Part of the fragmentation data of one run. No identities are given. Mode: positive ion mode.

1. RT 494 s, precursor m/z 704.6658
59.063=10 184.075=11 185.071=1
262.263=4 337.279=1 369.358=2
628.579=2 628.613=1 646.596=5
702.415=1 704.662=100

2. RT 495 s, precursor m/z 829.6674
184.073=33 185.077=5 264.269=8
265.272=5 619.623=6 631.624=26
640.606=5 648.630=6 649.633=33
667.648=4 764.588=9 776.591=7
811.686=100 823.664=28

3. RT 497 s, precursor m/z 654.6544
59.063=96 581.247=35 591.588=37
609.639=37 619.544=19 619.567=28
636.613=48 637.319=100

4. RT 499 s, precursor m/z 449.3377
59.063=95 116.969=4 195.034=10
196.040=7 197.041=7 255.089=3
372.050=3 411.315=4 419.327=4
420.318=15 428.826=6 449.338=100

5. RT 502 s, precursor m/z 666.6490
59.062=7 264.268=1 282.281=2
300.291=1 311.294=6 337.274=3
369.348=15 590.579=1 608.600=1
630.618=4 631.562=11 648.625=16
649.561=2 666.644=100

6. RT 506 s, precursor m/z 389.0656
116.968=26 134.978=4 195.037=100
371.056=20 389.066=6

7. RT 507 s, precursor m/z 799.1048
184.071=6 217.018=59 411.046=100
587.061=14 605.075=33 759.557=3
781.092=4 799.115=10

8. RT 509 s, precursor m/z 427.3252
86.097=1 118.920=2 162.947=12
180.958=2 195.039=1 222.021=4
232.991=2 264.271=9 303.233=1
344.999=3 355.878=1 376.411=1
418.325=26 427.329=100

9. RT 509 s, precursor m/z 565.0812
195.036=24 310.998=6 329.007=11
353.047=3 371.054=100 565.089=9

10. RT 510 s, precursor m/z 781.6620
59.063=8 184.074=3 282.280=4
598.489=6 619.533=2 661.510=2
720.580=3 721.485=2 721.540=4
721.582=16 722.488=5 722.564=2
746.620=8 781.669=100

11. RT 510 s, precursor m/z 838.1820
644.603=11 654.617=77 655.618=29
778.609=100 779.612=62 834.975=4
838.185=25

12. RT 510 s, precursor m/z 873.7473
184.074=17 815.700=100 873.750=16

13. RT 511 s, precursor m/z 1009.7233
184.073=11 815.699=100 1009.736=28

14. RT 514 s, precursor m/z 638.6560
59.063=18 283.264=3 311.296=6
337.264=4 339.291=38 341.303=4
509.181=5 580.595=4 603.535=48
620.616=16 621.307=12 621.522=4
621.569=5 638.655=100

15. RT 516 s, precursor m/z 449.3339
59.062=88 116.967=10 195.035=17
196.038=8 197.043=6 254.091=4
254.998=9 391.065=6 410.331=7
419.330=6 419.341=9 428.337=9
432.317=4 449.338=100

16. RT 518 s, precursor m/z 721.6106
59.062=24 184.076=1 236.234=1
423.336=1 451.212=3 451.232=2
579.533=1 580.542=8 604.597=9
622.597=3 622.628=1 645.636=3
661.510=3 721.606=100

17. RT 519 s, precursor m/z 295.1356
116.967=46 134.978=7 152.990=3
195.036=88 237.084=100 295.140=6

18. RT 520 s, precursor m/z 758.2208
147.066=2 184.073=16 221.084=2
281.049=12 299.056=2 326.966=3
341.018=9 355.073=5 359.026=2
415.031=2 429.084=9 475.002=1
503.109=12 758.216=100

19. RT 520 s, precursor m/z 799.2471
59.063=6 184.070=6 217.017=74
411.045=100 587.057=11 605.077=34
799.245=73

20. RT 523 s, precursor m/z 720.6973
59.062=10 184.074=3 235.235=1
278.282=1 369.348=4 369.372=1
579.533=21 644.618=6 661.520=2
702.666=1 703.575=2 718.273=1
718.391=1 720.694=100

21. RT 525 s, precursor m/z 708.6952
59.063=10 386.350=1 387.351=3
411.363=2 412.349=1 549.482=1
593.506=2 593.558=1 632.632=3
650.650=5 678.460=1 691.485=5
691.610=1 708.695=100

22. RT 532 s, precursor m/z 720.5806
59.063=13 243.213=7 335.222=11
369.350=56 503.402=8 519.440=7
579.532=60 605.549=6 644.642=18
662.656=5 702.706=5 703.486=7
703.566=21 720.578=100

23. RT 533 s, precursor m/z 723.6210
59.063=17 369.356=3 370.352=3
453.227=1 524.486=1 580.370=1
608.571=3 663.537=1 706.505=17
706.626=1 723.622=100

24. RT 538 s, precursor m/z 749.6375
59.063=7 264.268=9 432.346=3
433.354=4 602.614=2 614.622=3
632.632=45 650.639=10 672.624=11
749.628=100

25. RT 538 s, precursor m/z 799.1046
217.018=53 411.047=100 587.052=4
605.074=37 799.101=25

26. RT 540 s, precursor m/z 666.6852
59.062=12 311.293=1 369.352=15
607.552=1 608.630=2 631.515=1
631.555=1 648.618=1 648.653=3
649.538=1 664.550=1 666.686=100

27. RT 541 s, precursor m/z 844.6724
116.968=5 184.073=40 185.077=4
195.036=100 632.628=5 786.599=10

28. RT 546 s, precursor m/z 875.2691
59.063=11 427.002=1 577.512=2
601.519=5 605.068=2 686.638=2
815.130=2 875.261=100

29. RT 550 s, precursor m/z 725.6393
59.062=16 542.478=1 542.504=1
666.463=1 666.487=1 725.636=100

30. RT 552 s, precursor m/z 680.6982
59.063=12 367.334=16 369.357=13
383.135=4 439.203=6 495.239=4
495.263=13 551.330=30 607.389=26
662.672=5 662.699=3 663.459=100
663.580=4 680.701=86

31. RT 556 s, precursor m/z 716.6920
59.063=49 716.692=100

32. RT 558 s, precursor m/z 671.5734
147.116=3 161.136=5 233.223=6
243.221=3 259.243=10 285.123=4
303.230=7 369.350=100 426.396=5
451.440=5 636.601=54 640.641=8
654.623=7 671.571=95

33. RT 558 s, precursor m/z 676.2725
360.352=20 361.355=10 640.627=57
641.630=100

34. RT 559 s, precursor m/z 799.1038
217.017=62 393.036=3 411.045=100
605.073=32 799.102=16

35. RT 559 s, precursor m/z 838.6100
419.245=13 498.308=3 543.433=8
565.479=5 577.511=3 595.464=5
599.494=4 761.509=5 773.540=8
778.588=100 779.612=7 791.532=6
838.612=46

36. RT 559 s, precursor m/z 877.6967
59.062=11 217.019=17 218.018=5
219.020=3 578.518=11 604.538=4
604.561=6 680.619=11 681.635=5
682.611=11 682.634=10 683.632=38
817.567=17 877.686=100

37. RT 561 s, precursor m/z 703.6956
184.072=12 343.258=2 344.262=2
369.356=1 423.321=1 615.479=1
640.616=2 685.555=2 686.573=1
701.404=1 703.697=100

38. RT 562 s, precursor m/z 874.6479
217.018=43 680.619=100 874.647=100

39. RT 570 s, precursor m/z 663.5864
161.133=3 277.217=13 295.227=26
369.352=100 607.382=4

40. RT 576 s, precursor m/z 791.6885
491.409=2 492.410=3 493.425=10
494.427=17 519.440=10 520.443=20
546.455=4 547.471=3 548.475=5
573.482=5 574.490=18 606.558=2
774.660=3 791.692=100

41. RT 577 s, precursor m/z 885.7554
549.487=4 550.495=6 573.485=27
574.490=46 575.503=43 576.507=100
602.519=5 625.520=3 626.524=6
850.704=6 868.712=36

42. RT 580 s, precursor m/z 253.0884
59.063=46 116.968=72 134.979=6
152.989=3 195.036=100 253.089=11

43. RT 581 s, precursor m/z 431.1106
116.969=17 134.978=5 195.035=70
237.084=100 431.113=10

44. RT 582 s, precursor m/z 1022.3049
59.063=9 184.083=3 821.663=5
897.654=7 1022.294=100

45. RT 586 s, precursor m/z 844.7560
545.453=33 546.458=84 547.463=92
548.476=50 549.477=66 572.477=22
573.477=25 575.492=12 598.490=41
599.496=59 600.505=23 601.511=31
809.697=11 827.699=100

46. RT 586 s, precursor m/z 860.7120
59.063=5 549.486=100 551.501=26
573.487=7 575.497=7 577.522=16
587.473=3 601.514=5 603.538=5
843.707=24

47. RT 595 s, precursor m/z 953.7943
59.063=2 184.072=2 597.484=1
758.570=1 759.570=11 759.650=2
823.671=6 846.552=2 847.682=2
878.717=2 878.745=1 893.602=1
906.645=1 953.791=100

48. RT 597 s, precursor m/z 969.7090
116.967=4 195.037=100 337.275=6
339.290=6 623.502=36 624.502=65
647.500=16 648.505=35 649.517=15
650.523=29 671.509=4 672.507=9
823.681=5 952.747=28

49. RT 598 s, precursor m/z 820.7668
520.443=51 521.450=78 522.458=100
523.462=98 546.458=44 547.464=58
548.475=34 549.477=43 574.489=42
575.493=61 577.509=29 602.522=44
603.524=70 803.700=37

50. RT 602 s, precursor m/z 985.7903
59.063=5 195.036=2 851.708=1
900.711=16 903.729=2 925.682=11
926.691=3 927.733=2 949.711=1
985.796=100

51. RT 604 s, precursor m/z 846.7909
546.459=22 547.468=48 548.474=78
549.480=100 550.490=65 551.493=64
572.475=36 573.481=55 574.491=35
575.495=46 577.509=18 600.506=52
601.510=72 829.718=83

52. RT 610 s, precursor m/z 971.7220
195.036=100 623.504=15 624.504=24
625.515=39 626.519=72 649.518=17
650.523=31 651.534=7 652.539=12
672.500=8 697.522=6 698.521=12
889.733=6 954.766=29

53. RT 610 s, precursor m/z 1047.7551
116.968=4 195.036=92 852.709=9
853.715=41 1047.748=100

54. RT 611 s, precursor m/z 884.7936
261.221=4 561.486=9 563.504=3
585.487=28 587.504=100 589.519=48
597.488=25 599.504=61 601.523=14
611.504=4 625.520=10 849.734=6
866.827=5 867.744=52

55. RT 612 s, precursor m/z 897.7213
287.237=12 313.274=10 575.503=76
576.505=100 577.517=13 578.521=22
597.488=11 598.490=21 599.503=26
600.506=48 602.522=17 623.503=23
624.505=51 880.745=65

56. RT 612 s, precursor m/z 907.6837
429.370=12 430.383=12 445.362=8
576.510=4 825.689=100 889.737=5
902.722=25

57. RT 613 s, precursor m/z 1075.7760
116.970=3 195.036=75 196.040=15
197.039=3 847.746=4 881.739=5
1015.707=2 1075.774=100

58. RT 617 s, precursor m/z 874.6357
573.487=11 574.491=34 575.499=67
576.505=100 577.508=93 578.521=27
579.525=26 599.503=28 600.506=81
601.509=84 602.522=17 603.525=19
839.737=11 857.749=78

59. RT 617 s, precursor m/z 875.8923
574.490=14 575.498=39 576.504=73
577.510=100 578.514=84 579.525=22
580.528=17 600.507=38 601.510=75
602.514=71 603.525=13 604.527=11
840.742=8 858.752=71

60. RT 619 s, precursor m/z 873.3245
261.221=5 263.237=5 573.486=35
574.490=18 575.500=100 576.505=49
577.517=39 578.520=21 599.501=83
600.505=45 601.517=14 602.520=9
855.740=23 856.744=28

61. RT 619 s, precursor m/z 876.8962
574.485=10 575.496=28 576.502=56
577.507=94 578.514=100 579.516=78
580.529=29 581.530=17 600.503=20
601.510=50 602.512=73 603.517=61
604.530=10 859.752=78

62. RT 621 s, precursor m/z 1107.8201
59.062=4 195.036=24 237.085=6
253.089=100 913.757=6 913.794=6
913.829=7 954.750=4 954.776=7
1107.831=13

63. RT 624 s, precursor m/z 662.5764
243.210=3 259.242=3 365.325=5
367.336=14 369.352=100 645.553=4

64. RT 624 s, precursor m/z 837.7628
523.472=2 524.481=3 537.487=13
538.490=20 549.486=5 550.491=8
552.506=2 563.501=9 564.504=22
566.516=2 577.515=8 578.520=15
592.535=3 837.767=100

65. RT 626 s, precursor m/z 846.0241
184.073=19 313.275=18 369.353=93
546.562=42 547.480=67 548.489=28
549.488=66 573.486=100 574.477=19
575.509=79 599.502=19 601.501=24
601.523=29 787.611=31

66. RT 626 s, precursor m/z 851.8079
549.482=7 550.488=25 551.493=47
552.501=55 553.507=45 554.511=32
575.498=10 576.505=48 577.509=100
578.513=90 579.524=23 580.525=18
605.534=12 606.542=10

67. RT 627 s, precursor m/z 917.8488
59.064=5 611.876=5 612.884=52
613.889=100 614.895=12

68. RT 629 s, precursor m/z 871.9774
537.484=91 549.486=41 551.504=35
563.507=100 565.528=16 573.477=16
575.497=41 577.509=67 591.540=15
598.487=29 599.499=21 600.505=19
854.739=24 854.828=23

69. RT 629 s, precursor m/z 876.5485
263.237=4 575.501=40 576.505=93
577.509=97 578.519=88 579.523=74
601.517=35 602.520=100 603.524=90
604.536=8 605.538=8 841.752=5
859.763=28 873.975=5

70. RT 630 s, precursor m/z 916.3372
59.063=4 610.870=9 611.876=77
612.884=72 613.889=33 614.892=4
916.334=100

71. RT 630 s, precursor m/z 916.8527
59.063=34 610.877=4 611.879=39
612.885=100 613.891=49 614.889=4

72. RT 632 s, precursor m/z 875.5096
263.238=7 574.490=6 575.503=88
576.505=92 577.517=83 578.520=89
580.538=6 601.518=91 602.521=100
603.535=9 604.537=16 840.752=7
858.762=36 872.972=6

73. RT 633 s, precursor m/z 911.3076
605.857=1 606.847=17 607.854=17
608.860=18 609.866=15 610.873=11
611.878=6 612.883=4 613.881=2
623.507=1 637.537=1 829.725=2
905.752=14 911.305=100

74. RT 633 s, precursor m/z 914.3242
591.533=1 592.538=2 601.520=1
608.862=2 609.865=30 610.872=32
611.877=26 612.882=16 613.891=5
614.899=1 615.539=2 617.542=1
895.866=2 914.327=100

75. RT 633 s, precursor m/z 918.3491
612.887=16 613.891=100 614.897=16
918.350=93

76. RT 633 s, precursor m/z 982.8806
100.113=6 602.517=1 603.554=1
604.536=1 788.594=1 788.650=1
881.756=1 922.276=1 922.312=1
922.708=1 982.872=100

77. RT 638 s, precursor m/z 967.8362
59.063=5 882.758=17 964.702=1
967.838=100

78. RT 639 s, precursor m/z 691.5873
161.133=3 369.351=83 370.355=100

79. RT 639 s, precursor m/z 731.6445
58.892=1 59.063=37 147.114=1
184.074=4 369.355=11 370.360=9
729.278=2 731.643=100

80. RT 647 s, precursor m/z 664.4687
135.118=3 367.339=7 369.352=100
496.255=7 608.402=4 629.530=10
647.548=8

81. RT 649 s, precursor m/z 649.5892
81.071=1 165.164=1 243.208=1
273.254=1 333.276=1 347.295=3
361.308=11 369.352=19 373.311=7
387.329=2 441.371=1 495.414=1
523.437=1 649.589=100

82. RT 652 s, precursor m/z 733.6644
59.063=26 161.136=3 184.071=8
195.037=4 203.189=3 219.214=9
233.213=3 247.238=4 257.228=5
259.234=9 287.266=5 369.352=66
733.654=100

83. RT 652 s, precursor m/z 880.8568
551.503=8 577.518=27 578.522=78
579.527=96 580.537=76 581.540=78
605.550=24 606.553=83 607.557=100
863.797=4 877.988=4

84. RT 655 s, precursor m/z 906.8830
577.517=24 578.519=7 579.523=7
603.532=18 604.536=57 605.542=83
606.552=80 607.556=100 608.568=11
609.569=11 632.566=9 633.576=26
889.809=6

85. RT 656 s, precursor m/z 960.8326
100.113=4 415.357=5 441.373=5
645.523=13 673.519=18 737.641=100
909.786=7 943.808=53

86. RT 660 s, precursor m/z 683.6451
59.062=57 195.032=2 237.083=2
341.014=4 370.348=3 384.376=2
385.376=2 410.331=2 429.093=7
623.397=2 666.397=2 666.469=3
666.601=3 683.644=100

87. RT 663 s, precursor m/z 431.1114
116.968=16 195.036=68 237.083=100
431.112=9

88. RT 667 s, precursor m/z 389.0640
116.968=26 134.979=4 195.036=100
371.054=20 389.063=7

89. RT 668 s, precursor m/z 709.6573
59.064=48 692.414=4 692.457=2
701.436=5 709.660=100

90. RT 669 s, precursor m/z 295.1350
116.968=51 134.979=7 195.036=94
237.084=100 295.138=4

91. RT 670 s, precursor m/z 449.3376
59.063=69 116.966=6 165.091=7
195.033=25 197.043=18 253.085=8
255.090=6 388.987=8 449.334=100

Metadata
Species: Homo sapiens
Material: fasted plasma
Clinical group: healthy control
Method: positive mode QTOF
Data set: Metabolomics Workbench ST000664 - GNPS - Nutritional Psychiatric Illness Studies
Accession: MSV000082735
